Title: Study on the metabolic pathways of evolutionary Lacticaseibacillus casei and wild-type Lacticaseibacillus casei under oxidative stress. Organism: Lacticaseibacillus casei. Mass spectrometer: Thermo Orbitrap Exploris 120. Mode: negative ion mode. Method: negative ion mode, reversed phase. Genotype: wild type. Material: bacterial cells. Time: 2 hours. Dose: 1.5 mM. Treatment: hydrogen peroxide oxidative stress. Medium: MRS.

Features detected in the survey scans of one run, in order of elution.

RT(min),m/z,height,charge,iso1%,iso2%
3.72,84.044,4.4e5,-,-,-
3.72,552.301,4.2e5,1,51,-
3.72,372.157,3.2e6,1,20,-
3.72,195.078,1.2e6,-,-,-
3.72,356.256,1.1e6,1,20,-
3.72,392.232,7.6e5,1,24,31
3.72,763.471,7.3e5,1,48,-
3.72,565.300,6.5e5,-,-,-
3.72,483.246,5.8e5,-,-,-
3.72,732.395,4.9e5,-,-,-
3.72,261.088,4.6e5,-,-,-
3.73,685.319,2.0e6,2,78,-
3.73,488.263,1.1e6,-,-,-
3.73,390.167,1.1e6,1,23,-
3.73,971.529,7.6e5,1,41,-
3.73,243.099,6.5e5,-,-,-
3.73,976.549,4.8e5,1,61,-
3.73,219.088,4.2e5,-,-,-
3.73,455.251,1.5e6,1,27,-
3.73,84.044,1.1e6,-,-,-
3.73,792.371,8.8e5,1,49,44
3.73,130.051,7.1e5,-,-,-
3.73,206.082,5.8e5,1,24,-
3.73,84.156,4.6e5,-,-,-
3.74,767.429,2.6e6,1,40,10
3.74,625.336,2.4e6,1,44,9
3.74,641.292,1.6e6,2,71,-
3.74,575.272,1.4e6,2,59,-
3.74,585.305,1.4e6,1,37,-
3.74,201.088,9.2e5,1,11,21
3.74,491.229,6.3e5,1,30,40
3.74,368.162,4.7e5,-,-,-
3.74,841.422,1.4e6,1,52,51
3.74,173.082,8.0e5,-,-,-
3.74,326.172,6.6e5,-,-,-
3.74,443.194,5.1e5,1,36,-
3.75,257.115,1.1e6,1,14,-
3.75,314.172,1.0e6,1,19,-
3.75,362.950,6.7e5,-,-,-
3.75,350.149,6.2e5,-,-,-
3.75,364.947,5.8e5,-,-,-
3.75,685.368,5.5e5,1,46,-
3.75,443.158,4.9e5,1,28,-
3.75,238.085,4.4e5,-,-,-
3.75,508.277,4.5e5,-,-,-
3.76,376.165,2.7e6,1,21,33
3.76,690.336,1.5e6,1,41,10
3.76,243.172,9.2e5,-,-,-
3.76,91.004,1.7e6,-,-,-
3.76,801.426,9.9e5,1,38,56
3.76,885.448,9.8e5,1,43,47
3.76,469.231,6.4e5,-,-,-
3.76,301.141,6.3e5,1,17,-
3.76,733.389,6.3e5,1,31,-
3.76,470.242,4.7e5,-,-,-
3.76,674.280,4.6e5,1,39,-
3.77,117.019,1.1e6,-,-,-
3.77,183.066,4.9e5,-,-,-
3.77,395.182,4.9e5,-,-,-
3.77,620.310,2.8e6,1,36,11
3.77,385.141,1.7e6,1,19,-
3.77,468.247,5.1e5,-,-,-
3.77,404.183,4.3e5,1,28,-
3.78,264.088,3.2e6,1,15,-
3.78,356.902,1.5e6,1,11,10
3.78,651.325,1.2e6,1,42,-
3.78,581.295,1.0e6,1,26,-
3.78,680.327,7.7e5,1,36,-
3.78,611.305,6.9e5,-,-,-
3.78,246.077,5.8e5,-,-,-
3.78,723.332,5.5e5,1,37,-
3.78,761.422,5.3e5,1,38,-
3.78,471.262,8.1e5,1,30,-
3.78,602.332,6.6e5,1,26,-
3.78,405.224,5.7e5,-,-,-
3.78,546.261,4.9e5,1,28,-
3.78,929.474,4.6e5,1,47,47
3.79,187.007,3.3e6,1,7,5
3.79,855.482,2.4e6,1,45,13
3.79,777.414,6.5e5,1,37,28
3.79,329.136,6.0e5,1,19,-
3.79,845.453,5.2e5,1,36,49
3.79,431.194,4.4e5,1,23,-
3.79,236.093,1.1e6,1,17,-
3.79,217.108,5.8e5,-,-,-
3.79,793.411,1.5e6,1,43,11
3.79,186.077,8.9e5,-,-,-
3.79,328.188,7.4e5,1,15,-
3.79,389.193,5.6e5,-,-,-
3.79,412.201,4.9e5,-,-,-
3.79,575.248,4.3e5,-,-,-
3.79,564.260,4.3e5,-,-,-
3.80,437.241,8.0e5,1,27,-
3.80,632.240,7.5e5,1,36,-
3.80,407.204,6.4e5,1,21,-
3.80,213.088,5.4e5,-,-,-
3.80,498.257,4.5e5,1,25,-
3.80,983.529,2.6e6,1,48,22
3.80,208.062,2.5e6,1,11,-
3.80,899.508,2.0e6,1,45,14
3.80,560.237,5.8e5,1,35,-
3.80,617.258,4.3e5,1,31,-
3.81,188.093,5.1e5,-,-,-
3.81,572.273,1.1e6,1,36,-
3.81,91.048,7.3e5,-,-,-
3.81,293.128,4.6e5,-,-,-
3.82,488.215,1.1e6,1,22,-
3.82,560.269,1.0e6,2,49,-
3.82,943.534,1.3e6,1,45,14
3.82,461.203,4.7e5,1,25,-
3.83,411.225,1.4e6,1,23,-
3.83,366.924,1.0e6,1,13,90
3.83,228.088,8.7e5,-,-,-
3.83,865.467,6.8e5,1,46,18
3.83,244.119,6.3e5,1,17,-
3.84,894.510,5.9e5,1,53,-
3.84,294.911,5.5e5,-,-,-
3.84,235.073,4.3e5,-,-,-
3.84,216.088,4.2e5,-,-,-
3.84,987.561,6.5e5,1,45,-
3.84,849.474,4.6e5,1,43,-
3.85,231.078,3.1e6,1,13,-
3.85,374.172,8.5e5,1,22,-
3.85,439.257,6.1e5,1,24,-
3.85,397.210,5.1e5,1,24,-
3.85,802.306,4.7e5,1,52,-
3.85,455.216,4.5e5,1,20,-
3.85,396.935,7.4e5,1,18,76
3.85,909.493,6.7e5,1,50,17
3.85,233.043,6.5e5,-,-,-
3.85,410.149,5.6e5,1,25,34
3.85,325.898,5.5e5,-,-,-
3.85,327.895,5.2e5,-,-,-
3.85,425.241,4.9e5,1,21,-
3.85,228.124,4.7e5,-,-,-
3.85,825.471,4.5e5,1,29,-
3.86,538.362,8.1e5,1,33,-
3.86,289.120,7.1e5,1,19,-
3.86,147.045,5.9e5,-,-,-
3.86,678.384,4.9e5,1,43,-
3.86,164.836,6.9e5,-,-,-
3.86,160.842,2.1e6,-,-,-
3.86,162.839,2.1e6,-,-,-
3.86,257.151,2.1e6,-,-,-
3.86,271.167,1.9e6,1,16,-
3.86,892.432,9.0e5,1,51,15
3.86,307.143,6.2e5,-,-,-
3.86,293.128,5.0e5,-,-,-
3.87,171.066,1.3e6,1,10,-
3.87,174.056,6.6e5,-,-,-
3.87,953.519,4.3e5,1,49,-
3.87,193.816,7.7e5,-,-,-
3.87,665.341,5.5e5,1,51,14
3.88,587.330,1.2e6,1,29,-
3.88,245.093,1.2e6,1,15,-
3.88,273.109,9.5e5,1,15,48
3.88,231.124,4.3e5,-,-,-
3.89,241.108,9.4e5,1,14,-
3.89,164.035,7.3e5,-,-,-
3.90,117.019,1.0e6,-,-,-
3.90,271.130,5.8e5,1,11,-
3.90,262.072,5.3e5,1,16,-
3.90,273.146,5.2e5,-,-,-
3.90,483.247,1.6e6,1,25,-
3.90,431.194,5.6e5,1,28,-
3.91,204.067,2.8e6,1,12,-
3.91,257.046,6.0e5,1,19,-
3.91,201.088,7.5e5,-,-,-
3.91,639.315,6.9e5,1,35,-
3.91,670.314,4.6e5,2,55,-
3.92,647.311,5.7e5,2,60,-
3.92,718.368,9.6e5,1,40,11
3.92,90.028,9.6e5,-,-,-
3.92,342.110,8.3e5,1,19,-
3.92,471.226,4.7e5,1,30,-
3.94,112.986,1.4e6,-,-,-
3.94,186.114,1.4e6,1,10,-
3.94,439.208,1.2e6,1,25,-
3.94,706.331,5.9e5,1,40,-
3.94,244.083,9.7e5,1,11,-
3.94,237.041,4.6e5,-,-,-
3.95,669.399,3.4e6,1,39,10
3.95,258.099,1.5e6,1,15,-
3.95,354.204,3.1e6,1,20,2
3.95,390.180,2.1e6,1,19,32
3.95,508.278,1.9e6,1,26,-
3.95,101.024,1.4e6,-,-,-
3.95,467.214,7.4e5,1,21,-
3.96,536.309,8.6e5,1,29,-
3.96,737.385,4.5e5,1,45,14
3.96,117.019,1.0e6,-,-,-
3.97,340.188,1.1e6,1,16,-
3.98,269.046,2.3e6,1,17,-
3.98,296.078,7.8e5,1,16,-
3.99,245.115,6.9e5,1,12,-
3.99,131.035,5.0e5,-,-,-
3.99,178.051,1.3e6,-,-,-
3.99,343.213,4.7e5,1,24,-
4.00,101.024,1.4e6,-,-,-
4.00,117.019,1.1e6,-,-,-
